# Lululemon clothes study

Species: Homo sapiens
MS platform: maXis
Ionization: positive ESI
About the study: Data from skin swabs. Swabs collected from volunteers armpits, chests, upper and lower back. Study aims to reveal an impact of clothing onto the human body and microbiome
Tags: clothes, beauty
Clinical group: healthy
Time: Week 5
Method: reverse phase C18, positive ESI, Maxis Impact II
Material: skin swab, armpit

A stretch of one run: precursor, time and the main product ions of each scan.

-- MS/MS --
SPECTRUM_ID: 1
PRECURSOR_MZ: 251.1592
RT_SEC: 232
mz[251.160]=100
mz[117.093]=13
mz[109.062]=13
mz[183.084]=12
mz[214.916]=11
mz[233.137]=11
mz[191.952]=10
mz[174.986]=10
mz[240.813]=10
mz[161.017]=10
mz[211.094]=10
mz[217.097]=10
mz[210.109]=9
mz[175.073]=8
mz[223.169]=8
mz[234.745]=8
mz[228.958]=7
mz[241.255]=7
mz[234.954]=7
mz[232.043]=4
mz[235.001]=4
mz[117.132]=2

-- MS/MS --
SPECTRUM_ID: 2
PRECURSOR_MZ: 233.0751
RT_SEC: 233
mz[233.077]=100
mz[165.060]=32
mz[212.056]=25
mz[202.073]=23
mz[147.017]=22
mz[217.144]=19
mz[207.060]=17
mz[216.127]=16

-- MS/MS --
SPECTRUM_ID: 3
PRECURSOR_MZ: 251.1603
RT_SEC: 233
mz[251.162]=100
mz[234.960]=24
mz[205.096]=15
mz[230.082]=12
mz[153.089]=12
mz[222.025]=11
mz[183.100]=10
mz[243.053]=10
mz[167.103]=6
mz[236.274]=6

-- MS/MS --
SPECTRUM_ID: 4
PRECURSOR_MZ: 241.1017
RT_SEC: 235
mz[241.105]=100
mz[184.055]=34
mz[224.113]=29
mz[101.059]=28
mz[163.142]=27
mz[191.073]=26
mz[119.082]=24
mz[221.939]=24
mz[223.083]=24
mz[215.051]=23
mz[217.966]=20
mz[223.199]=19
mz[183.092]=18
mz[208.145]=18
mz[178.977]=16
mz[231.086]=16
mz[151.112]=13

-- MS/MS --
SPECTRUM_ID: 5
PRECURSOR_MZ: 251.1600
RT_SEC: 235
mz[251.159]=100
mz[234.954]=27
mz[97.101]=24
mz[229.074]=21
mz[164.925]=20
mz[95.092]=16
mz[175.039]=15
mz[178.082]=15
mz[141.054]=15
mz[161.055]=14
mz[233.155]=14
mz[234.096]=13
mz[233.110]=12
mz[198.931]=11
mz[228.960]=11
mz[210.950]=9
mz[249.101]=8
mz[215.916]=4

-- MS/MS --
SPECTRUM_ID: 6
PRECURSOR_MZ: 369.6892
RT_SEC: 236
mz[184.074]=100
mz[179.047]=54
mz[104.108]=40
mz[162.022]=31
mz[116.015]=17
mz[91.048]=11
mz[129.050]=11
mz[176.121]=11
mz[208.119]=11
mz[273.176]=11
mz[119.084]=11
mz[253.175]=11
mz[125.001]=11
mz[185.129]=11
mz[285.226]=11
mz[131.056]=10
mz[281.928]=10
mz[361.677]=10
mz[105.070]=10
mz[135.080]=10
mz[241.113]=10
mz[175.145]=10

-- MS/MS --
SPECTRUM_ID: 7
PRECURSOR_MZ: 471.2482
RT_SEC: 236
mz[471.254]=100
mz[357.147]=72
mz[275.198]=56
mz[358.152]=40
mz[309.151]=31
mz[179.049]=30
mz[162.024]=26
mz[261.103]=25
mz[163.073]=24
mz[454.246]=23
mz[109.103]=22
mz[181.043]=21
mz[437.127]=20
mz[259.106]=19
mz[177.185]=17
mz[339.140]=17
mz[86.034]=16
mz[233.088]=16
mz[292.164]=16
mz[408.326]=16
mz[453.239]=16
mz[384.987]=15

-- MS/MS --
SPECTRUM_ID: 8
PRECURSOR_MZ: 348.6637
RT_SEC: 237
mz[142.028]=100
mz[300.060]=74
mz[95.086]=64
mz[226.040]=64
mz[149.094]=60
mz[161.133]=60
mz[173.134]=53
mz[190.138]=53
mz[162.007]=52
mz[267.166]=52
mz[268.046]=52
mz[311.204]=52
mz[161.095]=50
mz[98.984]=48
mz[116.016]=48
mz[162.023]=48
mz[132.091]=47
mz[291.151]=47
mz[127.072]=45
mz[187.154]=45
mz[149.133]=43
mz[171.120]=43

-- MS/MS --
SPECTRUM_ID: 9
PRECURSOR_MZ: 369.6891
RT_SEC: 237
mz[184.073]=100
mz[104.107]=57
mz[179.048]=34
mz[162.021]=33
mz[369.691]=31
mz[258.109]=19
mz[180.052]=10
mz[281.171]=10
mz[361.182]=8
mz[105.111]=8
mz[285.220]=8
mz[185.078]=7
mz[189.125]=7
mz[201.128]=6
mz[164.022]=6
mz[86.093]=6
mz[163.023]=5
mz[99.080]=5
mz[318.178]=5
mz[127.110]=5
mz[107.083]=5
mz[303.231]=5

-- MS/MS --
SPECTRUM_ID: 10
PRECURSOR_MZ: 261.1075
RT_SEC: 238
mz[261.110]=100
mz[189.036]=37
mz[247.993]=29
mz[190.072]=25
mz[253.997]=24
mz[220.089]=23
mz[184.070]=21
mz[104.109]=20
mz[216.975]=20
mz[225.092]=19
mz[241.113]=19
mz[215.057]=17
mz[252.039]=17
mz[214.955]=15
mz[225.170]=14
mz[235.173]=14
mz[127.106]=11
mz[236.014]=5

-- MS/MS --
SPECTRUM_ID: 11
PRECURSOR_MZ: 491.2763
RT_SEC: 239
mz[491.283]=100
mz[307.227]=12
mz[153.094]=12
mz[473.276]=10
mz[229.105]=9
mz[481.779]=9
mz[433.236]=9
mz[177.133]=9
mz[466.464]=9
mz[269.130]=8
mz[369.138]=8
mz[432.229]=8
mz[368.121]=8
mz[489.249]=8
mz[123.125]=8
mz[189.113]=8
mz[251.123]=8
mz[267.059]=8
mz[418.234]=8
mz[294.085]=7
mz[331.081]=7
mz[263.126]=7

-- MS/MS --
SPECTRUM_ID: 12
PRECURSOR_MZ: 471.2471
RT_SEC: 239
mz[471.251]=100
mz[371.225]=57
mz[357.157]=56
mz[275.199]=38
mz[198.143]=36
mz[161.101]=34
mz[177.135]=33
mz[162.072]=32
mz[266.975]=32
mz[227.105]=32
mz[299.140]=31
mz[216.121]=30
mz[362.033]=30
mz[151.110]=29
mz[233.147]=29
mz[408.948]=29
mz[101.072]=28
mz[104.107]=28
mz[163.119]=28
mz[167.070]=28
mz[435.242]=28
mz[107.087]=27

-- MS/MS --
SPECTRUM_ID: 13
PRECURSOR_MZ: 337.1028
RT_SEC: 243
mz[337.104]=100
mz[335.182]=18
mz[107.085]=16
mz[292.141]=16
mz[256.906]=15
mz[179.041]=15
mz[239.187]=13
mz[143.146]=12
mz[251.135]=12
mz[184.072]=12
mz[291.090]=12
mz[301.217]=11
mz[105.064]=11
mz[139.051]=10
mz[274.181]=10
mz[292.168]=10
mz[320.188]=10
mz[204.182]=9
mz[249.148]=9
mz[321.040]=9
mz[332.281]=9
mz[243.130]=8

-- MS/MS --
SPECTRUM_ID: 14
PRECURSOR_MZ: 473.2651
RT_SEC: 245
mz[179.048]=100
mz[473.264]=64
mz[162.022]=45
mz[471.163]=36
mz[196.138]=28
mz[359.157]=26
mz[360.160]=26
mz[236.079]=26
mz[471.261]=25
mz[180.030]=24
mz[91.054]=21
mz[247.089]=21
mz[161.095]=20
mz[207.148]=19
mz[95.088]=18
mz[151.072]=17
mz[283.166]=17
mz[175.110]=16
mz[315.168]=16
mz[429.685]=16
mz[193.118]=16
mz[367.249]=16

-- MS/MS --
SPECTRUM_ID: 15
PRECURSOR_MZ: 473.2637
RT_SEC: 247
mz[179.048]=100
mz[473.267]=77
mz[195.137]=67
mz[162.022]=44
mz[471.314]=40
mz[261.111]=31
mz[471.257]=29
mz[177.125]=27
mz[301.005]=27
mz[76.021]=26
mz[277.216]=26
mz[177.078]=24
mz[409.066]=24
mz[181.045]=23
mz[233.083]=22
mz[105.078]=22
mz[179.104]=21
mz[182.050]=21
mz[243.052]=21
mz[181.119]=20
mz[307.109]=20
mz[116.015]=19

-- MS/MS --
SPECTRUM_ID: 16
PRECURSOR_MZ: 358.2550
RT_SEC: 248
mz[358.257]=100
mz[216.112]=13
mz[279.119]=12
mz[330.695]=11
mz[356.171]=10
mz[202.103]=10
mz[279.225]=10
mz[211.146]=9
mz[299.189]=9
mz[155.144]=8
mz[163.078]=8
mz[319.158]=8
mz[170.170]=8
mz[95.081]=8
mz[179.141]=8
mz[206.075]=8
mz[276.152]=8
mz[310.263]=8
mz[327.149]=8
mz[341.193]=6
mz[343.153]=6
mz[144.100]=6

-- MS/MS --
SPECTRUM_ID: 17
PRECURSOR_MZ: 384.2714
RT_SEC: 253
mz[384.272]=100
mz[223.165]=15
mz[189.164]=8
mz[205.155]=7
mz[325.198]=7
mz[162.024]=6
mz[184.071]=6
mz[224.179]=6
mz[203.078]=5
mz[323.183]=5
mz[95.049]=5
mz[99.080]=5
mz[177.163]=5
mz[97.066]=5
mz[223.234]=5
mz[116.018]=4
mz[275.078]=4
mz[326.216]=4
mz[163.075]=4
mz[195.076]=4
mz[206.157]=4
mz[325.123]=4

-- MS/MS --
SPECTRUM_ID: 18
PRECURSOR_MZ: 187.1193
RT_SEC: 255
mz[187.121]=100
mz[158.101]=22
mz[165.037]=13
mz[177.084]=13
mz[132.904]=11

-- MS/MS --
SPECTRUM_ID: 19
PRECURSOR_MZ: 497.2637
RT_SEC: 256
mz[497.263]=100
mz[383.165]=52
mz[179.049]=40
mz[162.022]=29
mz[88.020]=27
mz[392.735]=26
mz[369.818]=24
mz[480.488]=24
mz[222.161]=23
mz[320.233]=23
mz[161.999]=23
mz[387.162]=23
mz[125.099]=22
mz[303.245]=21
mz[102.051]=20
mz[177.145]=20
mz[205.118]=20
mz[392.897]=20
mz[319.243]=19
mz[221.152]=19
mz[280.131]=19
mz[478.164]=19

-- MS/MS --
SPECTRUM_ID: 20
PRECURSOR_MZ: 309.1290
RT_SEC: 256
mz[309.128]=100
mz[244.128]=28
mz[231.910]=27
mz[125.099]=27
mz[213.159]=27
mz[293.125]=26
mz[212.918]=24
mz[201.897]=22
mz[307.153]=22
mz[307.190]=22
mz[167.049]=22
mz[247.130]=22
mz[184.123]=21
mz[211.175]=21
mz[263.144]=20
mz[137.094]=19
mz[209.117]=19
mz[93.056]=18
mz[291.164]=18
mz[304.887]=15
mz[271.171]=14
mz[255.200]=13

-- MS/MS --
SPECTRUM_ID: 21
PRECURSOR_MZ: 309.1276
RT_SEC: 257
mz[309.128]=100
mz[291.116]=24
mz[123.047]=18
mz[117.090]=15
mz[257.167]=14
mz[287.114]=14
mz[289.210]=14
mz[287.080]=13
mz[111.117]=13
mz[227.064]=13
mz[147.118]=12
mz[159.087]=12
mz[273.146]=12
mz[244.047]=12
mz[217.123]=11
mz[181.082]=10
mz[133.969]=9
mz[302.112]=9
mz[291.086]=8
mz[279.056]=7
mz[293.906]=7
mz[307.152]=7

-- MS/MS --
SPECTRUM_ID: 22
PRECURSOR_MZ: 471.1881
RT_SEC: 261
mz[471.188]=100
mz[301.093]=55
mz[209.042]=53
mz[293.135]=37
mz[239.165]=25
mz[407.067]=25
mz[245.073]=24
mz[317.133]=24
mz[203.129]=23
mz[259.144]=22
mz[263.080]=22
mz[287.131]=22
mz[329.158]=22
mz[227.059]=21
mz[311.245]=21
mz[331.209]=21
mz[209.157]=20
mz[305.110]=20
mz[100.088]=19
mz[249.056]=19
mz[283.082]=19
mz[306.154]=19

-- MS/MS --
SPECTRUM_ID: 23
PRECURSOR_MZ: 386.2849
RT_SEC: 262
mz[386.289]=100
mz[85.027]=20
mz[207.131]=19
mz[213.087]=19
mz[158.054]=18
mz[192.178]=18
mz[341.187]=18
mz[93.070]=17
mz[245.068]=17
mz[325.183]=16
mz[362.183]=16
mz[183.097]=15
mz[245.109]=15
mz[271.165]=15
mz[339.114]=15
mz[384.279]=15
mz[125.097]=14
mz[165.139]=14
mz[176.137]=14
mz[357.672]=14
mz[376.199]=14
mz[95.073]=13

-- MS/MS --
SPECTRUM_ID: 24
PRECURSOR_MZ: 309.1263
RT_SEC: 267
mz[266.135]=100
mz[243.015]=92
mz[213.040]=89
mz[205.084]=86
mz[247.080]=86
mz[247.140]=83
mz[141.016]=78
mz[179.099]=75
mz[243.133]=75
mz[217.076]=69
mz[271.089]=69
mz[99.055]=64
mz[307.192]=64
mz[139.039]=61
mz[218.072]=61
mz[263.112]=61
mz[264.128]=58
mz[265.080]=56
mz[275.197]=56
mz[263.138]=50
mz[234.010]=47
mz[249.116]=42

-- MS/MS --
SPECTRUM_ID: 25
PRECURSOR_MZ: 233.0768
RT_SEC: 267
mz[233.080]=100
mz[105.036]=19
mz[216.941]=18
mz[215.053]=17
mz[148.069]=16
mz[189.057]=16
mz[126.099]=15
mz[203.033]=15
mz[83.084]=15
mz[159.120]=14
mz[228.926]=13
mz[107.086]=12
mz[149.011]=12
mz[217.038]=11
mz[227.969]=11
mz[217.144]=10
mz[179.024]=10
mz[193.013]=10
mz[214.187]=9
mz[175.142]=8
mz[216.138]=8
mz[106.065]=5

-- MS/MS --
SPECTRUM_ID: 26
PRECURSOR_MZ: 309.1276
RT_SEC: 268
mz[309.130]=100
mz[177.026]=18
mz[181.020]=17
mz[291.202]=17
mz[193.121]=16
mz[293.217]=16
mz[173.121]=16
mz[279.126]=16
mz[293.176]=15
mz[279.086]=14
mz[179.102]=14
mz[191.081]=14
mz[211.169]=14
mz[282.098]=14
mz[307.180]=14
mz[175.037]=13
mz[175.121]=13
mz[307.152]=13
mz[123.087]=12
mz[184.107]=12
mz[245.065]=11
mz[293.862]=11

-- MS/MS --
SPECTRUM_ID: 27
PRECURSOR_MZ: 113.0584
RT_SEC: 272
mz[113.059]=100

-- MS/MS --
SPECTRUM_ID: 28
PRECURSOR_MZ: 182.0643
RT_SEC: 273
mz[159.970]=100
mz[159.048]=72
mz[156.055]=70
mz[172.055]=60
mz[161.013]=56
mz[119.084]=53
mz[165.091]=53
mz[177.968]=51
mz[143.012]=49
mz[171.031]=44
mz[136.950]=42
mz[124.992]=40
mz[164.079]=37
mz[179.022]=23
mz[156.135]=21

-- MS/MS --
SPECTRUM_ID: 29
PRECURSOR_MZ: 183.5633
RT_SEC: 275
mz[172.058]=100
mz[161.012]=81
mz[181.063]=76
mz[163.026]=74
mz[124.992]=58
mz[179.023]=54
mz[143.003]=45
mz[181.040]=42
mz[182.059]=38
mz[145.016]=29
mz[113.963]=28
mz[119.023]=26
mz[172.033]=26
mz[180.026]=22
mz[143.998]=21
mz[171.013]=21
mz[93.066]=19
mz[141.957]=19
mz[169.016]=19
mz[139.006]=18
mz[159.970]=17
mz[165.163]=16

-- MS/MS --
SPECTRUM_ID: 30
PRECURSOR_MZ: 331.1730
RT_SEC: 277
mz[113.059]=100
mz[114.065]=27
mz[249.135]=15
mz[289.143]=14
mz[93.066]=12
mz[119.086]=11
mz[213.026]=11
mz[312.248]=11
mz[329.061]=11
mz[187.097]=10
mz[245.073]=10
mz[265.093]=10
mz[291.127]=10
mz[306.124]=9
mz[329.231]=8
mz[229.071]=8
mz[263.203]=8
mz[295.123]=7
mz[217.123]=5
mz[329.090]=4

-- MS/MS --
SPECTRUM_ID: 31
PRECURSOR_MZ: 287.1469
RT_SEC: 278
mz[113.059]=100
mz[240.235]=42
mz[285.292]=24
mz[271.195]=23
mz[114.065]=19
mz[112.996]=18
mz[225.148]=16
mz[157.121]=15
mz[240.208]=15
mz[141.080]=14
mz[222.179]=14
mz[247.109]=14
mz[279.113]=14
mz[115.065]=13
mz[252.073]=13
mz[283.062]=13
mz[177.015]=12
mz[217.120]=12
mz[95.084]=11
mz[183.157]=11
mz[240.927]=11
mz[284.811]=9

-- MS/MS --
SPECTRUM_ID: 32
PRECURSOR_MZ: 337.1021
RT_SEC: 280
mz[337.102]=100
mz[335.218]=20
mz[154.091]=14
mz[176.076]=14
mz[247.074]=14
mz[265.018]=13
mz[285.133]=13
mz[318.202]=12
mz[244.884]=11
mz[173.116]=11
mz[270.906]=11
mz[289.176]=11
mz[291.895]=11
mz[283.857]=10
mz[193.060]=9
mz[231.040]=9
mz[317.041]=9
mz[203.147]=9
mz[244.162]=9
mz[271.024]=9
mz[335.169]=8
mz[251.059]=8

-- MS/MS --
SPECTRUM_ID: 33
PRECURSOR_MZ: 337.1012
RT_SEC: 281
mz[337.103]=100
mz[335.180]=35
mz[335.217]=31
mz[201.069]=20
mz[225.080]=16
mz[291.192]=16
mz[243.043]=13
mz[253.200]=13
mz[305.079]=13
mz[145.080]=12
mz[167.072]=12
mz[189.019]=11
mz[308.193]=10
mz[215.106]=9
mz[244.044]=9
mz[197.093]=9
mz[287.077]=8
mz[295.099]=8

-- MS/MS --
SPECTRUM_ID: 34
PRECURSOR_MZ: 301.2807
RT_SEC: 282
mz[240.233]=100
mz[301.284]=38
mz[241.236]=22
mz[240.203]=17
mz[123.121]=11
mz[238.913]=10
mz[85.067]=10
mz[214.106]=9
mz[181.088]=8
mz[231.889]=8
mz[267.196]=8
mz[227.125]=8
mz[292.083]=8
mz[113.062]=7
mz[176.148]=7
mz[235.020]=7
mz[235.044]=7
mz[238.111]=7
mz[283.063]=7
mz[258.133]=6
mz[184.177]=6
mz[217.156]=6

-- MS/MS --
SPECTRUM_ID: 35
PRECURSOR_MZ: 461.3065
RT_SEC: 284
mz[461.308]=100
mz[223.065]=14
mz[107.083]=13
mz[114.066]=13
mz[350.877]=12
mz[454.213]=12
mz[445.230]=12
mz[203.065]=11
mz[365.927]=11
mz[387.195]=11
mz[265.074]=11
mz[173.129]=10
mz[405.090]=10
mz[444.285]=10
mz[267.153]=10
mz[303.197]=10
mz[313.146]=10
mz[441.318]=10
mz[250.139]=9
mz[343.187]=9
mz[383.161]=9
mz[405.214]=9

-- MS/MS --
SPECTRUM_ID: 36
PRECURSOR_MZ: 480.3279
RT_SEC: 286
mz[480.332]=100
mz[159.115]=21
mz[145.102]=20
mz[164.051]=18
mz[249.148]=18
mz[478.293]=18
mz[442.322]=17
mz[273.146]=16
mz[371.149]=16
mz[217.141]=16
mz[254.050]=16
mz[280.976]=16
mz[317.191]=15
mz[163.114]=14
mz[362.221]=14
mz[470.276]=14
mz[145.063]=14
mz[200.155]=14
mz[273.176]=14
mz[355.191]=14
mz[478.319]=14
mz[144.102]=13

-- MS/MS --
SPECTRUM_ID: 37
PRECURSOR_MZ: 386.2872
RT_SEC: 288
mz[386.291]=100
mz[183.174]=25
mz[243.867]=17
mz[286.157]=16
mz[243.022]=15
mz[108.985]=15
mz[144.089]=15
mz[384.229]=15
mz[316.861]=14
mz[326.984]=14
mz[98.061]=14
mz[229.108]=14
mz[109.100]=13
mz[367.677]=12
mz[350.866]=12
mz[384.276]=11
mz[245.072]=10
mz[275.164]=10
mz[241.033]=10
mz[341.219]=10
mz[354.775]=10
mz[377.963]=10

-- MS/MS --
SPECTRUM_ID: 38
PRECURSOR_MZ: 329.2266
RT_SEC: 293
mz[329.229]=100
mz[223.071]=17
mz[318.178]=16
mz[149.057]=14
mz[99.046]=14
mz[316.107]=14
mz[310.906]=12
mz[320.064]=12
mz[275.194]=11
mz[131.086]=10
mz[258.908]=10
mz[297.901]=10
mz[327.248]=10
mz[93.068]=10
mz[133.006]=9
mz[143.067]=9
mz[269.175]=9
mz[245.069]=9
mz[249.038]=9
mz[308.100]=8
mz[98.983]=8
mz[281.106]=8

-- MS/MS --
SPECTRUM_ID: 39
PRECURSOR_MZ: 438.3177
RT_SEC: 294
mz[438.319]=100
mz[421.174]=14
mz[432.199]=14
mz[124.121]=13
mz[340.829]=13
mz[145.104]=13
mz[149.099]=13
mz[313.661]=13
mz[321.182]=12
mz[163.106]=12
mz[179.147]=12
mz[226.076]=12
mz[281.106]=12
mz[355.213]=12
mz[339.066]=11
mz[418.147]=11
mz[428.200]=11
mz[167.075]=10
mz[262.112]=10
mz[265.080]=10
mz[383.200]=10
mz[436.309]=10

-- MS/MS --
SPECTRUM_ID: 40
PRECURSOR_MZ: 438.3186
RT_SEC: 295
mz[438.322]=100
mz[99.079]=14
mz[157.049]=12
mz[145.100]=8
mz[221.903]=8
mz[436.274]=7
mz[85.025]=7
mz[259.202]=7
mz[127.074]=6
mz[144.086]=6
mz[320.302]=6
mz[370.899]=6
mz[379.241]=6
mz[264.870]=6
mz[215.164]=6
mz[348.300]=6
mz[149.099]=6
mz[161.131]=6
mz[222.043]=6
mz[277.080]=6
mz[135.078]=5
mz[317.205]=5

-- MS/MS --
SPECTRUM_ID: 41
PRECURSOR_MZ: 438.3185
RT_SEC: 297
mz[438.324]=100
mz[278.225]=19
mz[121.103]=17
mz[144.102]=15
mz[116.074]=11
mz[277.223]=11
mz[153.131]=11
mz[360.140]=10
mz[242.085]=9
mz[237.147]=8
mz[289.109]=8
mz[241.197]=8
mz[410.673]=8
mz[313.936]=7
mz[339.159]=7
mz[127.110]=7
mz[130.057]=7
mz[155.951]=7
mz[320.876]=7
mz[379.262]=7
mz[164.113]=7
mz[167.080]=7

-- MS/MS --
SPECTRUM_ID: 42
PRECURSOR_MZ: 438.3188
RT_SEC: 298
mz[438.321]=100
mz[364.184]=23
mz[277.213]=23
mz[337.119]=20
mz[410.394]=20
mz[163.115]=19
mz[203.128]=19
mz[230.248]=19
mz[97.062]=18
mz[99.082]=18
mz[300.150]=17
mz[348.955]=17
mz[289.113]=17
mz[247.100]=16
mz[363.843]=16
mz[151.107]=16
mz[152.120]=16
mz[211.098]=15
mz[271.924]=15
mz[322.870]=15
mz[436.321]=15
mz[224.143]=15

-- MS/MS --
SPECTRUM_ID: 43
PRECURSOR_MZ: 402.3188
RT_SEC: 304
mz[402.323]=100
mz[400.307]=24
mz[144.099]=21
mz[143.108]=20
mz[103.041]=19
mz[205.225]=17
mz[328.896]=17
mz[343.154]=17
mz[383.876]=17
mz[145.075]=17
mz[364.280]=17
mz[85.028]=15
mz[260.796]=15
mz[181.152]=14
mz[282.076]=14
mz[237.077]=13
mz[249.145]=13
mz[343.224]=13
mz[347.213]=13
mz[225.071]=13
mz[392.188]=12
mz[353.000]=12

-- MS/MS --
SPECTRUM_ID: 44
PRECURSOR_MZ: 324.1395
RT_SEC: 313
mz[324.142]=100
mz[278.151]=52
mz[277.143]=42
mz[231.144]=24
mz[320.152]=24
mz[221.118]=23
mz[93.068]=22
mz[251.091]=22
mz[134.120]=20
mz[276.070]=20
mz[279.146]=20
mz[155.027]=19
mz[245.078]=19
mz[292.934]=19
mz[115.040]=16
mz[254.197]=16
mz[312.034]=15
mz[123.114]=15
mz[322.137]=15
mz[199.064]=14
mz[203.181]=14
mz[142.019]=13

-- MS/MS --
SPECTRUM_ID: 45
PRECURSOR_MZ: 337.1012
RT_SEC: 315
mz[337.105]=100
mz[335.220]=66
mz[326.174]=24
mz[218.078]=21
mz[262.238]=21
mz[205.122]=19
mz[315.158]=19
mz[225.086]=19
mz[243.920]=18
mz[329.180]=18
mz[203.085]=17
mz[311.183]=17
mz[123.068]=16
mz[145.097]=15
mz[335.169]=15
mz[335.271]=15
mz[303.017]=10

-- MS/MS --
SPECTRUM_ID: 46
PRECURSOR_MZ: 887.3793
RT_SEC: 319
mz[887.385]=100
mz[702.844]=17
mz[219.141]=17
mz[325.322]=17
mz[380.336]=15
mz[292.175]=14
mz[381.016]=14
mz[416.029]=14
mz[184.074]=13
mz[236.081]=13
mz[799.428]=13
mz[330.110]=12
mz[726.739]=12
mz[776.625]=12
mz[852.523]=11
mz[327.196]=11
mz[341.190]=11
mz[413.174]=11
mz[745.694]=11
mz[257.059]=10
mz[720.215]=10
mz[884.407]=10

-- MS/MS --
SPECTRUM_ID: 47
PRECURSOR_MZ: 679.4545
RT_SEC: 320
mz[679.461]=100
mz[133.104]=7
mz[675.835]=6
mz[624.378]=6
mz[351.131]=6
mz[279.097]=6
mz[442.998]=6
mz[677.311]=6
mz[134.027]=6
mz[283.097]=6
mz[557.698]=6
mz[199.131]=5
mz[426.193]=5
mz[533.165]=5
mz[184.072]=5
mz[380.014]=5
mz[634.575]=5
mz[418.735]=5
mz[488.072]=5
mz[248.112]=5
mz[253.191]=5
mz[456.266]=5

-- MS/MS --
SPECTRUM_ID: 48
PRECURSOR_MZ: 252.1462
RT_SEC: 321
mz[252.149]=100
mz[203.119]=36
mz[202.101]=34
mz[231.094]=32
mz[231.122]=28
mz[241.933]=26
mz[170.966]=23
mz[193.972]=19
mz[233.076]=19
mz[239.798]=19
mz[165.037]=19
mz[176.140]=15

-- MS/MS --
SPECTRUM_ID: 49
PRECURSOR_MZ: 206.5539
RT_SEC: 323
mz[105.035]=100
mz[160.989]=52
mz[179.002]=40
mz[197.013]=35
mz[204.061]=23
mz[106.035]=20
mz[127.112]=16
mz[188.975]=16
mz[194.996]=16
mz[195.043]=15
mz[164.981]=14
mz[191.963]=12
mz[197.202]=11
mz[197.040]=10
mz[122.064]=9

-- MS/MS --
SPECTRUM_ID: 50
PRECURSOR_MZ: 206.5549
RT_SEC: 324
mz[105.033]=100
mz[197.009]=59
mz[106.037]=24
mz[195.051]=23
mz[160.991]=19
mz[179.000]=13
mz[196.975]=11
mz[204.055]=9
mz[164.981]=8
mz[195.171]=7
mz[203.025]=7
mz[149.055]=5
mz[179.024]=5
mz[198.020]=5
mz[165.990]=4
mz[182.890]=4
mz[201.982]=2
mz[178.048]=2

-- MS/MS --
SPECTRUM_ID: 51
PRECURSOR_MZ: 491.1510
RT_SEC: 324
mz[334.097]=100
mz[475.109]=12
mz[105.033]=12
mz[149.059]=11
mz[335.100]=8
mz[285.061]=5
mz[476.107]=5
mz[389.092]=5
mz[371.082]=5
mz[336.094]=4
mz[267.053]=4
mz[160.990]=3
mz[179.001]=3
mz[161.991]=3
mz[162.985]=2
mz[197.009]=2
mz[273.085]=2
mz[337.097]=2
mz[253.039]=2
mz[106.038]=2
mz[345.064]=2
mz[334.014]=2

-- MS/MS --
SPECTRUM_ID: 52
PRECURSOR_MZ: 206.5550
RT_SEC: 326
mz[105.033]=100
mz[197.011]=29
mz[178.998]=16
mz[160.989]=13
mz[186.014]=10
mz[106.037]=9
mz[189.055]=9
mz[198.019]=8
mz[155.027]=8
mz[105.064]=7
mz[176.997]=7
mz[204.054]=7
mz[203.062]=6
mz[104.891]=6
mz[150.982]=6
mz[195.045]=5
mz[160.959]=5
mz[115.904]=2

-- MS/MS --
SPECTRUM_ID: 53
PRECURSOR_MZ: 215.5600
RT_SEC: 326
mz[197.003]=100
mz[105.034]=88
mz[195.046]=64
mz[160.989]=42
mz[197.023]=37
mz[125.093]=36
mz[173.074]=34
mz[198.025]=31
mz[204.053]=31
mz[212.982]=28
mz[105.076]=20
mz[206.808]=20
mz[206.988]=12

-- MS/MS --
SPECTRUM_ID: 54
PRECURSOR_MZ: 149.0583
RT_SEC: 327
mz[149.059]=100
mz[105.032]=21

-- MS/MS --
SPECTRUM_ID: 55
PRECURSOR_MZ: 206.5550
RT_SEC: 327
mz[105.033]=100
mz[179.004]=42
mz[105.069]=28
mz[197.010]=28
mz[105.013]=19
mz[195.044]=19
mz[160.991]=18
mz[95.084]=16
mz[161.133]=14
mz[106.037]=13
mz[106.895]=10

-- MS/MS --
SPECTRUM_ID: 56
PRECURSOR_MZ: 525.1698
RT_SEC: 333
mz[525.171]=100
mz[294.825]=15
mz[360.285]=14
mz[383.150]=14
mz[483.229]=14
mz[288.151]=13
mz[221.138]=13
mz[467.821]=12
mz[472.996]=12
mz[375.195]=12
mz[419.100]=12
mz[424.651]=12
mz[331.217]=11
mz[347.170]=11
mz[370.120]=11
mz[517.303]=11
mz[157.124]=11
mz[243.127]=11
mz[523.289]=11
mz[171.106]=11
mz[189.013]=11
mz[249.106]=11

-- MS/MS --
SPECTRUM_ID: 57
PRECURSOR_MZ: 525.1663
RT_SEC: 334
mz[525.171]=100
mz[367.871]=22
mz[392.688]=22
mz[99.041]=20
mz[429.239]=20
mz[433.172]=20
mz[356.092]=19
mz[157.124]=18
mz[263.979]=18
mz[123.116]=17
mz[486.654]=17
mz[337.096]=16
mz[523.314]=15
mz[467.232]=15
mz[506.271]=15
mz[354.425]=14
mz[522.303]=14
mz[311.123]=14
mz[355.224]=14
mz[275.190]=13
mz[400.819]=13
mz[430.098]=13

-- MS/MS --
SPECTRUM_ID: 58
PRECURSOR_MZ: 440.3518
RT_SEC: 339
mz[173.155]=100
mz[115.109]=82
mz[423.337]=74
mz[440.358]=58
mz[109.068]=29
mz[366.232]=29
mz[183.117]=25
mz[227.050]=25
mz[91.060]=24
mz[187.110]=24
mz[221.230]=23
mz[369.180]=23
mz[424.325]=22
mz[174.155]=21
mz[191.177]=21
mz[332.920]=21
mz[136.008]=20
mz[239.240]=20
mz[280.859]=20
mz[93.066]=19
mz[233.207]=19
mz[438.311]=19

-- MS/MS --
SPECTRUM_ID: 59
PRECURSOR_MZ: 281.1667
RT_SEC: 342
mz[281.170]=100
mz[260.156]=23
mz[246.124]=22
mz[194.949]=22
mz[213.084]=20
mz[173.046]=19
mz[187.105]=19
mz[208.137]=17
mz[220.051]=15
mz[135.083]=14
mz[207.072]=14
mz[251.095]=14
mz[209.074]=14
mz[260.127]=14
mz[97.101]=13
mz[240.273]=13
mz[207.038]=12
mz[175.114]=12
mz[204.040]=10
mz[279.104]=9

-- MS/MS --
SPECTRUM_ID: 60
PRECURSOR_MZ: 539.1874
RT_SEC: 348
mz[539.188]=100
mz[337.203]=19
mz[117.089]=18
mz[364.948]=16
mz[173.155]=16
mz[165.086]=15
mz[374.656]=15
mz[504.503]=15
mz[323.145]=14
mz[107.080]=13
mz[251.179]=13
mz[351.254]=13
mz[503.381]=13
mz[537.338]=13
mz[537.315]=13
mz[175.116]=13
mz[275.191]=13
mz[399.446]=13
mz[523.223]=12
mz[168.091]=12
mz[247.153]=11
mz[269.191]=11

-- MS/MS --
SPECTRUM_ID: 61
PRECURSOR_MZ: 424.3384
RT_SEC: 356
mz[424.340]=100
mz[405.158]=34
mz[134.105]=19
mz[147.121]=17
mz[345.133]=15
mz[405.855]=14
mz[387.880]=13
mz[139.039]=12
mz[267.156]=12
mz[229.215]=12
mz[403.171]=12
mz[351.119]=11
mz[397.275]=11
mz[387.156]=11
mz[111.080]=10
mz[155.026]=10
mz[175.123]=10
mz[312.023]=10
mz[324.083]=10
mz[369.129]=10
mz[375.072]=10
mz[407.156]=10

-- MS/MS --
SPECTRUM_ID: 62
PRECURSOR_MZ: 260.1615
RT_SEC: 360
mz[260.164]=100
mz[222.987]=41
mz[232.137]=35
mz[203.127]=35
mz[209.131]=33
mz[203.107]=32
mz[244.221]=31
mz[121.087]=30
mz[184.103]=29
mz[241.215]=27
mz[225.214]=23
mz[249.102]=21
mz[134.993]=20
mz[189.022]=20
mz[185.021]=17
mz[131.145]=14
mz[219.150]=6
mz[202.132]=5

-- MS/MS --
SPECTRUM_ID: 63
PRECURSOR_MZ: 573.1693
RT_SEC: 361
mz[573.172]=100
mz[381.093]=12
mz[249.182]=10
mz[557.776]=9
mz[85.098]=8
mz[396.391]=8
mz[484.264]=8
mz[571.352]=8
mz[273.189]=8
mz[321.172]=8
mz[321.147]=7
mz[526.856]=7
mz[395.230]=7
mz[451.154]=6
mz[291.008]=6
mz[397.184]=6
mz[485.250]=6
mz[303.107]=6
mz[352.228]=6
mz[556.052]=6
mz[250.082]=6
mz[288.202]=6
